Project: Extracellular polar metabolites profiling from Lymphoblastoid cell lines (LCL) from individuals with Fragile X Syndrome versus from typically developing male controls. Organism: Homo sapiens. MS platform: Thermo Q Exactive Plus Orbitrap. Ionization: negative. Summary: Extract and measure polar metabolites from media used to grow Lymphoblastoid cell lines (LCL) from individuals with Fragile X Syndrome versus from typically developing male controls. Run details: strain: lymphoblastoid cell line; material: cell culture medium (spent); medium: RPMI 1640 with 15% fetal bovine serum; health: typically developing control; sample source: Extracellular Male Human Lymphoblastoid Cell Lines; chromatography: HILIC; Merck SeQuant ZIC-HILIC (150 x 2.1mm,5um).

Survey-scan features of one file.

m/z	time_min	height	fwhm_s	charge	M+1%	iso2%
147.044	4.94	5.6e5	13	1	13	-
142.050	4.97	6.4e5	19	-	-	-
116.927	4.99	3.1e6	23	-	-	-
94.979	4.99	2.4e6	27	-	-	-
90.026	5.01	1.1e6	6	-	-	-
94.979	5.11	2.7e6	7	-	-	-
89.023	5.13	2.2e8	9	-	-	-
80.964	5.16	6.8e5	127	-	-	-
94.979	5.18	2.9e6	6	-	-	-
146.965	5.18	1.9e6	7	-	-	-
91.039	5.18	7.5e5	14	-	-	-
89.023	5.20	4.1e8	4	-	-	-
130.086	5.20	1.7e6	6	-	-	-
71.012	5.20	6.6e5	19	-	-	-
135.030	5.23	7.6e5	17	-	-	-
89.023	5.25	4.6e8	6	-	-	-
83.024	5.25	2.4e6	6	-	-	-
145.051	5.25	2.2e6	6	-	-	-
87.007	5.25	2.1e6	19	-	-	-
92.024	5.25	1.1e6	7	-	-	-
130.040	5.25	1.0e6	9	-	-	-
122.035	5.25	7.4e5	7	-	-	-
292.140	5.25	7.3e5	25	1	25	-
110.035	5.25	5.2e5	6	-	-	-
187.041	5.28	2.2e7	14	1	7	1
186.045	5.28	5.4e6	14	-	-	-
91.027	5.28	3.3e6	17	-	-	-
243.899	5.28	8.1e5	16	-	-	-
89.023	5.30	4.3e8	6	-	-	-
131.089	5.30	1.0e6	6	-	-	-
76.969	5.32	8.9e5	19	-	-	-
90.026	5.35	1.6e7	16	-	-	-
89.051	5.35	8.3e5	6	-	-	-
146.965	5.37	4.0e6	17	-	-	-
116.927	5.37	1.3e6	6	-	-	-
88.997	5.37	6.4e5	6	-	-	-
244.897	5.37	5.1e5	10	-	-	-
209.948	5.39	2.7e6	16	1	13	13
145.051	5.39	2.1e6	4	-	-	-
83.024	5.39	1.6e6	7	-	-	-
103.039	5.39	1.0e6	16	-	-	-
89.023	5.42	1.9e8	9	-	-	-
161.913	5.42	3.1e6	13	-	-	-
115.919	5.42	7.2e5	14	-	-	-
129.037	5.42	5.6e5	4	-	-	-
685.201	5.44	5.2e5	23	-	-	-
130.086	5.47	4.9e7	16	1	7	-
131.035	5.49	1.3e6	6	-	-	-
107.035	5.51	4.4e6	7	-	-	-
148.051	5.51	1.0e6	33	-	-	-
82.028	5.51	8.2e5	13	-	-	-
126.904	5.51	7.5e5	6	-	-	-
150.066	5.51	6.2e5	9	-	-	-
106.040	5.54	8.7e6	21	1	6	-
120.055	5.54	9.9e5	11	-	-	-
118.040	5.54	9.7e5	13	-	-	-
157.051	5.54	9.2e5	34	-	-	-
121.051	5.54	8.7e5	21	-	-	-
134.035	5.54	8.4e5	9	-	-	-
136.051	5.54	8.1e5	20	-	-	-
213.012	5.54	7.8e5	9	-	-	-
159.067	5.54	7.4e5	20	-	-	-
105.044	5.54	6.7e5	21	-	-	-
186.078	5.54	6.2e5	21	-	-	-
128.028	5.56	2.0e6	9	-	-	-
116.927	5.58	2.3e6	13	-	-	-
128.048	5.61	5.6e5	10	-	-	-
227.960	5.63	2.3e7	18	-	-	-
94.979	5.63	3.6e6	23	-	-	-
128.029	5.63	3.2e6	8	-	-	-
228.960	5.63	2.1e6	17	-	-	-
127.987	5.63	1.2e6	11	-	-	-
225.966	5.63	1.2e6	18	1	8	3
430.084	5.63	4.9e5	17	-	-	-
126.904	5.66	2.3e6	14	-	-	-
128.020	5.66	1.1e6	6	-	-	-
150.016	5.66	1.0e6	24	-	-	-
229.958	5.66	6.7e5	17	-	-	-
279.060	5.68	3.1e6	20	-	-	-
129.031	5.68	2.1e6	18	1	7	-
93.033	5.68	7.6e5	63	-	-	-
128.034	5.70	5.5e8	18	1	6	1
94.979	5.73	4.0e6	46	-	-	-
83.024	5.73	1.9e6	8	-	-	-
98.023	5.73	1.5e6	11	-	-	-
124.050	5.73	6.5e5	8	-	-	-
108.019	5.73	5.8e5	7	-	-	-
130.086	5.75	4.8e7	17	-	-	-
107.035	5.75	5.1e6	10	1	5	-
257.078	5.75	3.5e6	14	-	-	-
128.030	5.77	2.8e6	7	-	-	-
128.044	5.77	5.9e5	6	-	-	-
106.040	5.84	9.9e6	7	-	-	-
82.028	5.84	1.2e6	20	-	-	-
82.040	5.84	7.3e5	10	-	-	-
110.035	5.84	5.5e5	11	-	-	-
99.019	5.84	4.9e5	11	-	-	-
100.932	5.87	6.7e5	18	-	-	-
124.990	5.89	1.5e6	7	-	-	-
213.012	5.89	7.2e5	13	-	-	-
